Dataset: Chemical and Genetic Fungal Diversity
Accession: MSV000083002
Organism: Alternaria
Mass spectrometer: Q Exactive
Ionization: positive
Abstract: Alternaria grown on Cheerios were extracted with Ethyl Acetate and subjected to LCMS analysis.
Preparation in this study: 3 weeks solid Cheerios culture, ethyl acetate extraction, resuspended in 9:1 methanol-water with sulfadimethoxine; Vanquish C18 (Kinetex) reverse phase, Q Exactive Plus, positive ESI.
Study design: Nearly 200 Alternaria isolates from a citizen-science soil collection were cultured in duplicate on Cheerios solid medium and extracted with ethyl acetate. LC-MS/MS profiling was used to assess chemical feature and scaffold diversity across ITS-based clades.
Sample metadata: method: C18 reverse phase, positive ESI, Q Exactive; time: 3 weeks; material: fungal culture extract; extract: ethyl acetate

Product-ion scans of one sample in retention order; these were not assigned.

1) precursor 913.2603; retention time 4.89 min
faint, up to 5%: 374.0551 / 450.1332 | moderate, 5 to 25%: 336.0032 / 345.0157 / 393.0684 / 447.1214 / 449.1311 / 453.2463 / 539.0760 / 674.1428 / 717.1568 | intense, over 25%: 392.0654 / 448.1279 / 716.1539

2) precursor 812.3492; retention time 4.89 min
faint, up to 5%: 345.0158 / 363.0741 / 432.0954 / 574.2153 / 579.2259 | moderate, 5 to 25%: 307.0131 / 335.0078 / 336.0036 / 350.0552 / 388.1190 / 393.0687 / 449.1316 / 453.2468 / 457.1900 / 471.1328 / 517.1492 / 573.2121 / 597.2371 / 616.2505 | intense, over 25%: 391.0703 / 392.0659 / 448.1281 / 615.2468

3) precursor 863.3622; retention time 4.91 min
faint, up to 5%: 332.0808 / 374.0552 / 623.2353 | moderate, 5 to 25%: 336.0031 / 345.0160 / 393.0682 / 394.0435 / 425.1268 / 449.1318 / 469.1534 / 576.2266 / 604.2217 / 622.2317 / 666.2581 | intense, over 25%: 392.0654 / 448.1282

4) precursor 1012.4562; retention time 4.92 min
moderate, 5 to 25%: 336.0028 / 358.1214 / 390.0958 / 402.0982 / 403.1052 / 408.1735 / 413.0754 / 426.1840 / 449.1313 / 456.1996 / 459.1652 / 526.2254 / 587.2664 / 605.2785 / 607.2939 / 617.2768 / 623.2884 / 636.2916 / 654.3023 / 694.3245 | intense, over 25%: 388.0828 / 389.0901 / 392.0654 / 438.1840 / 448.1278 / 458.1616 / 635.2880 / 653.2985

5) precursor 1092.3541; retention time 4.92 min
faint, up to 5%: 374.0547 | moderate, 5 to 25%: 336.0029 / 345.0154 / 393.0678 / 449.1304 | intense, over 25%: 392.0650 / 448.1274

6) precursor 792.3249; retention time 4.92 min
faint, up to 5%: 345.0158 | moderate, 5 to 25%: 336.0031 / 393.0682 / 449.1310 | intense, over 25%: 392.0654 / 448.1279

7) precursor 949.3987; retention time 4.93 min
faint, up to 5%: 273.0077 / 374.0551 / 537.1791 / 555.1901 / 735.2877 / 753.2968 | moderate, 5 to 25%: 336.0031 / 340.0138 / 345.0161 / 393.0682 / 413.0787 / 415.0895 / 449.1309 / 512.1730 / 734.2842 / 752.2936 | intense, over 25%: 392.0656 / 414.0862 / 448.1280

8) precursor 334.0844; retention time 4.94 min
faint, up to 5%: 271.0446 / 289.0549 | moderate, 5 to 25%: 158.9737 / 252.0303 / 292.9885 / 293.9927 / 294.0604 / 311.0682 | intense, over 25%: 270.0418 / 288.0522 / 293.0576 / 334.0803

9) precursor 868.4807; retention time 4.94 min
faint, up to 5%: 439.2289 | moderate, 5 to 25%: 438.2241 / 454.2535 | intense, over 25%: 453.2463

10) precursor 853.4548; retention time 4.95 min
faint, up to 5%: 437.2147 / 449.1310 | moderate, 5 to 25%: 392.0667 / 394.1978 / 439.2281 / 448.1281 / 598.2080 | intense, over 25%: 438.2240

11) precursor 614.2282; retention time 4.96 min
faint, up to 5%: 374.0539 / 391.0620 | moderate, 5 to 25%: 336.0033 / 345.0159 / 393.0687 / 449.1312 | intense, over 25%: 392.0656 / 448.1281

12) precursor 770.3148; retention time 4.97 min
faint, up to 5%: 345.0160 / 420.1295 | moderate, 5 to 25%: 322.0604 / 336.0034 / 351.0579 / 368.0653 / 391.0833 / 393.0683 / 407.1252 / 437.1362 / 449.1311 / 460.1517 / 518.1525 / 574.2149 | intense, over 25%: 350.0551 / 392.0655 / 419.1260 / 448.1280 / 517.1496 / 573.2119

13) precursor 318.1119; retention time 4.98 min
faint, up to 5%: 236.0576 | moderate, 5 to 25%: 134.0962 / 254.0693 / 273.0835 / 277.0854 | intense, over 25%: 272.0801 / 290.0906 / 295.0958

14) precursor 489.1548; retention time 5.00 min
faint, up to 5%: 350.0547 | moderate, 5 to 25%: 336.0031 / 345.0157 / 374.0550 / 393.0682 / 449.1308 | intense, over 25%: 392.0652 / 448.1277

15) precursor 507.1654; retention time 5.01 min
moderate, 5 to 25%: 336.0034 / 345.0158 / 374.0552 / 393.0684 / 449.1312 | intense, over 25%: 392.0656 / 448.1282

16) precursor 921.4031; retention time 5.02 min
faint, up to 5%: 345.0159 / 446.1332 | moderate, 5 to 25%: 336.0032 / 386.0915 / 393.0681 / 419.1745 / 449.1303 / 509.1849 / 706.2892 | intense, over 25%: 392.0655 / 448.1279

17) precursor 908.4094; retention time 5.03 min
moderate, 5 to 25%: 336.0030 / 393.0683 / 449.1310 / 711.3040 | intense, over 25%: 392.0654 / 448.1278

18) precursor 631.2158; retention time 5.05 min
faint, up to 5%: 360.0387 | moderate, 5 to 25%: 336.0037 / 345.0158 / 379.0527 / 393.0684 / 435.1158 / 449.1317 | intense, over 25%: 378.0499 / 392.0656 / 434.1124 / 448.1282

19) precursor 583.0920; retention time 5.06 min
faint, up to 5%: 287.0700 / 316.0688 / 386.9930 / 388.0015 / 403.9966 / 405.0041 / 422.0087 / 423.0154 / 439.0139 / 453.0068 / 466.0000 / 481.0255 / 485.0189 / 488.0178 / 510.0216 / 526.0200 / 554.2728 / 555.2759 | moderate, 5 to 25%: 527.0283 | intense, over 25%: 315.0645 / 509.0183 / 583.0912

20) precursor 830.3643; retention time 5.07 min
faint, up to 5%: 345.0158 / 417.0833 / 597.2377 | moderate, 5 to 25%: 336.0034 / 393.0685 / 416.0763 / 443.1010 / 449.1315 / 485.1487 / 503.1595 / 615.2468 / 633.2571 | intense, over 25%: 392.0657 / 448.1283

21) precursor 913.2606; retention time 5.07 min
faint, up to 5%: 374.0552 / 521.0654 / 698.1428 | moderate, 5 to 25%: 336.0033 / 345.0158 / 393.0683 / 438.2242 / 447.1209 / 449.1312 / 539.0765 / 674.1428 / 717.1566 | intense, over 25%: 392.0655 / 448.1280 / 716.1540

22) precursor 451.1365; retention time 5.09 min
moderate, 5 to 25%: 120.0653 / 337.0045 / 338.0075 / 347.0208 / 376.0601 / 395.0724 / 451.1353 | intense, over 25%: 393.0683 / 394.0703

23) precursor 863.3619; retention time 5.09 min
faint, up to 5%: 332.0807 / 345.0159 / 534.1887 / 561.2120 | moderate, 5 to 25%: 336.0031 / 393.0682 / 394.0440 / 425.1270 / 449.1321 / 469.1535 / 576.2267 / 604.2218 / 622.2316 / 666.2583 | intense, over 25%: 392.0655 / 448.1283

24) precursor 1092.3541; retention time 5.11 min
faint, up to 5%: 374.0549 | moderate, 5 to 25%: 336.0030 / 345.0155 / 393.0679 / 449.1306 | intense, over 25%: 392.0651 / 448.1276

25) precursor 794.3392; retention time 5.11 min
faint, up to 5%: 345.0156 / 378.2614 / 432.0966 | moderate, 5 to 25%: 307.0128 / 335.0068 / 336.0033 / 391.0703 / 393.0684 / 400.1895 / 449.1311 / 579.2260 | intense, over 25%: 392.0658 / 448.1281

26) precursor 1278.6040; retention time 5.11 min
faint, up to 5%: 549.2274 / 863.3608 | moderate, 5 to 25%: 336.0032 / 393.0682 / 394.0432 / 425.1270 / 449.1324 / 469.1535 / 534.1895 / 561.2122 / 576.2266 / 604.2216 / 623.2352 / 667.2610 | intense, over 25%: 392.0654 / 448.1283 / 622.2315 / 666.2580

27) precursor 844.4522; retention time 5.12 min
faint, up to 5%: 393.0687 / 427.2074 / 428.2112 | moderate, 5 to 25%: 289.1769 / 392.0657 / 394.1978 / 430.2272 / 439.2274 / 448.1281 / 449.1312 | intense, over 25%: 429.2236 / 438.2241

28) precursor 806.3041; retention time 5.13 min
faint, up to 5%: 345.0162 / 438.2242 | moderate, 5 to 25%: 336.0035 / 393.0687 / 449.1306 | intense, over 25%: 392.0656 / 448.1280

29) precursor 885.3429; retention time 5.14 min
faint, up to 5%: 393.0771 / 439.2281 / 644.2154 / 666.2582 | moderate, 5 to 25%: 305.1507 / 348.1559 / 394.1939 / 420.1771 / 425.1268 / 438.2242 / 449.1340 / 469.1536 / 885.3451 | intense, over 25%: 392.0656 / 393.1901 / 419.1746 / 448.1291

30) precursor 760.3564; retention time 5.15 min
faint, up to 5%: 714.1584 | moderate, 5 to 25%: 336.0033 / 348.1368 / 393.0685 / 449.1313 / 545.2429 | intense, over 25%: 392.0657 / 448.1283

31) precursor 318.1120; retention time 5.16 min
moderate, 5 to 25%: 254.0692 / 273.0836 / 277.0854 | intense, over 25%: 272.0801 / 290.0906 / 295.0959

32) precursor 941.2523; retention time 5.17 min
moderate, 5 to 25%: 336.0031 / 345.0157 / 393.0681 / 449.1309 | intense, over 25%: 392.0653 / 448.1278

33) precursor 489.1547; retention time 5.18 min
faint, up to 5%: 350.0547 | moderate, 5 to 25%: 336.0031 / 345.0157 / 374.0549 / 393.0681 / 449.1308 | intense, over 25%: 392.0652 / 448.1277

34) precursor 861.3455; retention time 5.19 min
faint, up to 5%: 308.1763 / 401.0539 / 546.2178 / 563.1951 | moderate, 5 to 25%: 336.0032 / 393.0682 / 413.0781 / 449.1310 / 531.1947 / 559.1884 / 575.2141 / 602.2060 / 620.2158 / 665.2455 | intense, over 25%: 392.0655 / 448.1280 / 574.2109 / 664.2424

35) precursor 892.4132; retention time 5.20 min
moderate, 5 to 25%: 336.0032 / 393.0683 / 449.1311 | intense, over 25%: 392.0655 / 448.1280

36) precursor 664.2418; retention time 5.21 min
faint, up to 5%: 308.1760 / 401.0546 / 546.2180 / 563.1949 | moderate, 5 to 25%: 411.0622 / 413.0783 / 531.1940 / 559.1884 / 575.2140 / 602.2062 / 664.2426 | intense, over 25%: 574.2109

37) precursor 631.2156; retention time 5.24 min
faint, up to 5%: 360.0394 | moderate, 5 to 25%: 336.0027 / 345.0159 / 379.0524 / 393.0687 / 435.1156 / 449.1307 | intense, over 25%: 378.0499 / 392.0655 / 434.1124 / 448.1280

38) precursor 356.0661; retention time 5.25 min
faint, up to 5%: 163.0363 | moderate, 5 to 25%: 212.9715 / 215.1404 / 217.1195 / 226.9507 / 230.9820 / 235.9874 / 240.9664 / 255.0008 / 295.0241 / 295.2088 / 329.0732 | intense, over 25%: 253.9980 / 272.0086 / 328.0708

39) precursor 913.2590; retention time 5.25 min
faint, up to 5%: 374.0550 / 521.0649 | moderate, 5 to 25%: 336.0033 / 345.0156 / 393.0681 / 447.1207 / 449.1309 / 539.0762 / 674.1427 / 717.1562 | intense, over 25%: 392.0653 / 448.1277 / 716.1535

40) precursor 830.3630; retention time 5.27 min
faint, up to 5%: 486.1513 / 504.1620 / 554.2186 | moderate, 5 to 25%: 336.0032 / 393.0681 / 416.0748 / 417.0824 / 443.1010 / 449.1310 / 470.1231 / 597.2365 / 615.2468 / 633.2696 | intense, over 25%: 392.0654 / 448.1279 / 485.1483 / 503.1589

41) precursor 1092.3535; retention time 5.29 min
faint, up to 5%: 374.0549 | moderate, 5 to 25%: 336.0029 / 345.0155 / 393.0679 / 449.1306 | intense, over 25%: 392.0651 / 448.1275

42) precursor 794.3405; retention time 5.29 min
faint, up to 5%: 359.1168 / 374.0616 / 390.0707 / 409.0807 | moderate, 5 to 25%: 307.0130 / 321.1014 / 335.0078 / 336.0037 / 363.0750 / 393.0722 / 427.1797 / 432.0965 / 449.1309 / 499.1612 / 567.2261 / 580.2286 / 598.2407 | intense, over 25%: 391.0703 / 392.0705 / 448.1280 / 498.1562 / 579.2264 / 597.2370

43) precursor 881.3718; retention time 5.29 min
faint, up to 5%: 374.0547 / 604.2200 / 685.2713 | moderate, 5 to 25%: 314.1869 / 326.0550 / 336.0031 / 345.0159 / 393.0683 / 449.1311 / 521.2261 / 535.1879 / 549.2078 / 563.2189 / 577.2344 / 578.2414 / 593.1929 / 607.2081 / 623.2344 / 640.2419 / 666.2571 / 684.2678 | intense, over 25%: 392.0655 / 448.1280 / 622.2314

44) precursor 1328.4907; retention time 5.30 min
moderate, 5 to 25%: 424.1584 / 442.1693 / 449.1320 / 521.0654 / 548.2056 / 566.2150 / 575.2178 / 577.2334 / 603.2505 / 617.0967 / 623.2380 / 682.1374 / 683.1412 / 817.2412 / 829.2604 / 846.2668 / 873.2628 | intense, over 25%: 392.0653 / 448.1278 / 539.0768 / 576.0683 / 594.0815 / 621.2610 / 622.2310 / 700.1584 / 828.2574 / 872.2574 / 890.2726

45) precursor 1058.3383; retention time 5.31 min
faint, up to 5%: 374.0563 / 707.1684 | moderate, 5 to 25%: 229.0668 / 275.0723 / 336.0031 / 345.0156 / 390.0640 / 393.0682 / 433.1310 / 449.1308 / 526.0961 / 610.2071 / 612.2224 / 666.1426 / 698.1316 / 700.1580 / 861.2311 / 862.2363 / 879.2409 / 1058.3374 | intense, over 25%: 392.0655 / 448.1277

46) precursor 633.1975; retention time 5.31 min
faint, up to 5%: 220.0945 / 243.1351 / 336.0028 / 373.0572 / 390.0885 / 392.1052 / 401.0511 / 413.0521 / 414.0584 / 419.0885 / 434.1180 / 445.0421 / 493.1516 | moderate, 5 to 25%: 296.0462 / 297.0537 / 342.0514 / 378.0497 / 379.0532 / 392.0638 / 393.0670 / 418.0829 / 435.1166 / 437.0957 / 448.1281 / 449.1304 / 494.1584 | intense, over 25%: 436.0924 / 633.1976

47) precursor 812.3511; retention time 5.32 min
faint, up to 5%: 345.0158 / 378.1349 / 400.1323 / 419.0906 | moderate, 5 to 25%: 307.0132 / 335.0078 / 336.0039 / 363.0742 / 383.1822 / 388.1199 / 390.0716 / 393.0696 / 409.0815 / 418.1427 / 432.0959 / 446.1338 / 449.1312 / 457.1903 / 513.1792 / 557.2051 / 579.2352 / 598.2406 / 616.2513 | intense, over 25%: 391.0702 / 392.0664 / 448.1281 / 597.2375 / 615.2476

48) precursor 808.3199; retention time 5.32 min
faint, up to 5%: 275.0722 / 302.0597 / 397.1040 / 471.1684 | moderate, 5 to 25%: 121.1009 / 307.0129 / 335.0080 / 352.1120 / 363.0756 / 392.0685 / 396.1005 / 414.1120 / 448.1280 / 593.2049 / 612.2184 | intense, over 25%: 391.0704 / 611.2156

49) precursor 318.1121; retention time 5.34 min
faint, up to 5%: 85.0638 / 165.0907 | moderate, 5 to 25%: 254.0691 / 273.0835 / 277.0856 / 318.1132 | intense, over 25%: 272.0801 / 290.0906 / 295.0959

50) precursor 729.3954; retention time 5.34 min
moderate, 5 to 25%: 163.0362 / 243.1351 / 369.2027 / 384.1854 / 392.0654 / 448.1281 | intense, over 25%: 383.1819

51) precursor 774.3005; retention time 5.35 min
moderate, 5 to 25%: 229.0673 / 243.1346 / 274.0645 / 279.0672 / 336.0036 / 352.1108 / 362.1166 / 370.1222 / 384.1850 / 386.1176 / 393.0675 / 396.1003 / 397.1062 / 415.1185 / 434.1353 / 449.1317 / 456.1454 / 552.1432 / 554.1590 / 559.2197 / 756.2903 | intense, over 25%: 275.0724 / 383.1820 / 392.0656 / 414.1114 / 433.1299 / 448.1281 / 774.3032
